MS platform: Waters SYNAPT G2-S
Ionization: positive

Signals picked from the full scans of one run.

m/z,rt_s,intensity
159.008,18,7.8e2
528.512,19,5.8e2
402.409,22,6.8e2
708.128,23,5.8e2
389.399,25,5.5e2
706.131,28,1.3e3
182.190,30,5.6e2
158.012,31,8.0e2
802.246,31,6.0e2
836.229,33,5.6e2
423.198,34,9.6e2
429.088,34,5.3e2
688.197,35,1.1e3
762.218,35,1.1e3
149.023,35,6.6e2
187.126,35,5.3e2
179.143,37,1.9e3
239.069,37,1.9e3
156.080,37,1.5e3
200.107,37,1.4e3
253.049,37,9.3e2
289.143,37,9.2e2
220.133,37,8.9e2
179.069,37,7.3e2
194.154,37,6.1e2
178.122,38,1.6e3
248.164,38,9.1e2
251.162,39,2.6e3
152.062,39,1.8e3
197.116,39,1.3e3
197.060,39,8.4e2
204.102,40,2.6e3
333.168,40,2.5e3
329.065,40,2.5e3
177.055,40,2.2e3
183.101,40,1.8e3
351.178,40,1.7e3
251.150,40,9.3e2
375.216,40,8.1e2
226.179,40,7.2e2
155.070,40,7.1e2
195.137,40,6.3e2
275.200,40,6.3e2
197.081,40,5.1e2
112.076,41,2.4e3
459.474,41,2.0e3
273.075,41,1.7e3
265.142,41,1.7e3
263.127,41,1.6e3
361.199,41,1.4e3
251.126,41,1.3e3
365.195,41,1.2e3
267.158,41,1.1e3
191.070,41,1.0e3
205.086,41,1.0e3
283.150,41,1.0e3
207.100,41,9.6e2
333.205,41,9.5e2
281.138,41,9.2e2
277.143,41,8.9e2
175.076,41,8.6e2
305.174,41,8.5e2
335.221,41,8.2e2
277.179,41,7.9e2
173.096,41,7.9e2
103.054,41,7.7e2
321.241,41,7.0e2
295.189,41,6.6e2
111.080,41,5.7e2
538.163,41,5.6e2
130.158,41,5.5e2
228.102,42,2.5e3
245.128,42,2.1e3
192.102,42,2.0e3
233.119,42,2.0e3
138.091,42,1.8e3
381.189,42,1.8e3
157.101,42,1.7e3
133.076,42,9.8e2
377.195,42,9.4e2
319.226,42,8.8e2
265.098,43,2.1e3
117.057,43,1.2e3
687.202,43,1.1e3
465.246,43,1.0e3
139.086,44,2.0e3
124.075,44,1.7e3
165.102,44,1.6e3
347.184,44,1.5e3
229.084,44,6.3e2
196.097,45,2.4e3
151.086,45,2.4e3
136.075,45,2.2e3
230.081,45,2.0e3
127.086,45,1.9e3
175.086,45,1.1e3
363.180,45,1.0e3
243.113,45,9.1e2
303.231,45,7.6e2
180.101,46,2.4e3
